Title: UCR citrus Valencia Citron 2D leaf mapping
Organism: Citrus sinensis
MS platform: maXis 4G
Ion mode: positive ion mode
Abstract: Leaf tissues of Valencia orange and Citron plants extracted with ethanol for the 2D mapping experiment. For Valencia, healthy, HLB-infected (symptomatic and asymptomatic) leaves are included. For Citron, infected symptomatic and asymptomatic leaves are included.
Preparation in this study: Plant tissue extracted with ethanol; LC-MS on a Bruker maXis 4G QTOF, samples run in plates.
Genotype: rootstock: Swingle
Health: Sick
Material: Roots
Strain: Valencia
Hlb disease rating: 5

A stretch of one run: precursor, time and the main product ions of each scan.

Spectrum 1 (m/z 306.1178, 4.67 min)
97.9912(193)
134.0594(724)
135.0484(154)
141.0756(149)
146.0245(149)
147.1130(228)
150.0500(184)
175.1070(145)
183.0960(211)
202.0733(149)
209.0590(189)
211.0985(149)
213.0839(303)
213.1650(193)
219.0780(158)
224.7473(171)
229.0998(452)
234.0938(491)
238.1177(175)
243.0911(281)
245.0844(447)
246.0812(145)
252.0945(232)
255.0888(154)
255.1367(145)
260.1032(167)
264.1079(149)
267.0568(601)
269.0539(189)
282.0663(232)
282.1154(263)
283.1012(1000)
285.0698(438)
286.0975(312)
291.0688(438)
295.1143(175)

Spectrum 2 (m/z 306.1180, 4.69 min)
116.0506(76)
121.0270(53)
134.0596(1000)
135.0629(21)
175.0850(25)
191.0572(28)
191.0836(33)
238.1108(33)
239.0793(41)
243.0981(26)
246.0859(23)
259.0981(102)
261.1081(51)
267.0508(39)
269.1055(36)
281.0772(33)
282.0938(35)
283.1040(60)
290.0808(56)
294.0524(22)
296.0824(28)

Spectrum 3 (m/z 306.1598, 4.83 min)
95.0141(171)
95.0846(58)
112.9930(88)
134.0604(1000)
137.1001(62)
157.0973(71)
159.0614(58)
168.0444(71)
171.0903(143)
174.0332(62)
175.0852(152)
180.9933(65)
185.0936(83)
186.0743(60)
189.1028(157)
198.0839(97)
198.1243(62)
206.0284(106)
211.0922(60)
215.0525(88)
217.0999(104)
245.0973(58)
251.0911(90)
263.0597(71)
264.0558(74)
266.1171(58)
271.0855(67)
273.3180(78)
275.1148(62)
276.1129(147)
278.1687(76)
279.1248(62)
282.0955(730)
285.0994(74)
294.1018(166)
306.1622(818)

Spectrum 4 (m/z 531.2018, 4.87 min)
95.0476(104)
133.0651(145)
161.0599(260)
163.1122(80)
229.0926(125)
243.1014(93)
282.0946(142)
291.1005(79)
425.1961(99)
427.2071(130)
468.1820(139)
468.6792(94)
471.1991(111)
477.1868(486)
477.6863(337)
478.1879(138)
483.1720(312)
484.1689(82)
486.1955(316)
486.6995(236)
487.1904(102)
488.6922(95)
490.1758(417)
490.6800(187)
491.1773(110)
493.1797(894)
497.7083(80)
499.1796(1000)
499.6855(471)
500.1848(128)
500.2210(82)
501.1811(565)
502.1903(118)
503.1837(94)
508.1833(117)
509.1852(99)

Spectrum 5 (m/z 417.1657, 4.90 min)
116.0490(70)
134.0590(1000)
135.0607(142)
417.1660(375)

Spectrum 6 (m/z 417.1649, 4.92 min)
116.0502(83)
121.0959(30)
133.1027(35)
134.0593(1000)
135.0626(111)
152.0732(109)
155.0577(27)
176.0466(31)
198.0721(23)
218.0722(21)
237.0227(28)
248.0905(39)
252.9314(31)
294.8379(33)
302.1050(26)
354.2445(21)
370.8793(28)
378.8252(25)
392.1887(21)
398.9882(21)
399.2475(28)
399.6943(21)
415.1449(34)
417.1640(489)

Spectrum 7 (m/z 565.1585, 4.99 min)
110.1368(26)
131.0483(24)
180.0762(29)
207.1350(23)
212.0446(24)
229.0758(42)
238.0778(24)
256.0619(22)
257.0728(38)
261.1780(34)
272.0903(164)
273.0992(89)
294.0047(31)
294.0734(1000)
295.0779(268)
312.0814(71)
324.0814(22)
328.0470(26)
335.0979(30)
335.1390(21)
337.1035(31)
338.1268(31)
346.0613(47)
356.1342(26)
364.0717(31)
385.0770(21)
424.1051(32)
429.7016(26)
460.3076(21)
509.1113(24)
515.2142(33)
516.5110(28)
530.2419(21)
537.0966(26)
543.0559(24)
549.2542(21)

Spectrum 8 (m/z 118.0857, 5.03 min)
96.9921(276)
118.0841(1000)

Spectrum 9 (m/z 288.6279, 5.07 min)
105.0690(106)
134.0597(304)
139.0081(66)
153.0903(84)
159.0622(59)
167.0715(84)
170.0744(106)
176.0305(88)
190.0986(117)
198.9608(77)
210.0989(62)
215.1477(73)
217.0692(110)
227.0500(88)
229.0844(110)
230.1106(117)
231.0930(77)
236.9522(106)
241.0345(73)
241.9957(73)
244.0559(81)
245.0677(180)
259.0782(66)
259.1074(132)
260.9178(99)
265.0584(103)
266.0729(114)
266.1932(73)
268.1126(128)
270.9258(66)
273.0645(1000)
273.1532(110)
274.0732(187)
277.1219(110)
282.1906(95)
287.0868(289)

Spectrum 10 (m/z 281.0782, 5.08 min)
109.0632(35)
131.0842(39)
147.0428(35)
147.0815(44)
158.9958(37)
170.8834(35)
172.1247(53)
177.0915(51)
187.0927(33)
188.9857(39)
189.0438(44)
201.0963(58)
215.1080(33)
219.1049(132)
220.1049(104)
221.1021(37)
221.1897(49)
226.0967(54)
227.9745(61)
229.0843(49)
243.1013(54)
249.0942(42)
252.1457(37)
259.0688(58)
259.8701(46)
259.9974(37)
261.1142(98)
262.1081(33)
263.1530(67)
267.9753(65)
268.0764(56)
270.1290(47)
270.9065(44)
271.0218(40)
279.1227(81)
281.0781(1000)

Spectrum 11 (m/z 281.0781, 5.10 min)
91.0504(69)
105.0311(63)
136.0440(55)
139.1158(47)
149.1317(73)
175.0368(26)
175.0787(38)
180.1432(47)
191.0319(49)
202.0885(49)
203.1087(73)
203.8101(28)
203.9846(59)
204.1655(26)
206.0489(89)
207.0583(36)
213.0515(30)
214.0199(34)
219.1022(130)
228.0691(24)
239.0778(47)
259.2384(67)
260.0717(34)
261.1033(77)
263.0896(63)
266.0565(89)
270.9215(53)
271.0743(49)
272.1185(51)
279.0635(57)
279.1331(57)
281.0813(1000)

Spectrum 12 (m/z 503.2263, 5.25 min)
133.0654(42)
133.1001(42)
145.1033(28)
159.1152(75)
161.0599(145)
161.0978(30)
171.1186(29)
173.1359(39)
175.0735(45)
185.1313(43)
187.0770(56)
197.0950(29)
197.1299(37)
204.0676(36)
213.1659(52)
215.1060(31)
228.1900(108)
239.1011(36)
255.1366(27)
260.1297(52)
315.2001(63)
343.2269(1000)
344.2296(236)
345.2297(33)
371.1880(46)
383.1882(82)
384.1893(28)
395.2573(31)
423.2251(58)
428.2192(33)
441.2273(71)
441.2664(100)
442.2685(39)
457.2223(37)
459.2460(115)
503.2262(182)
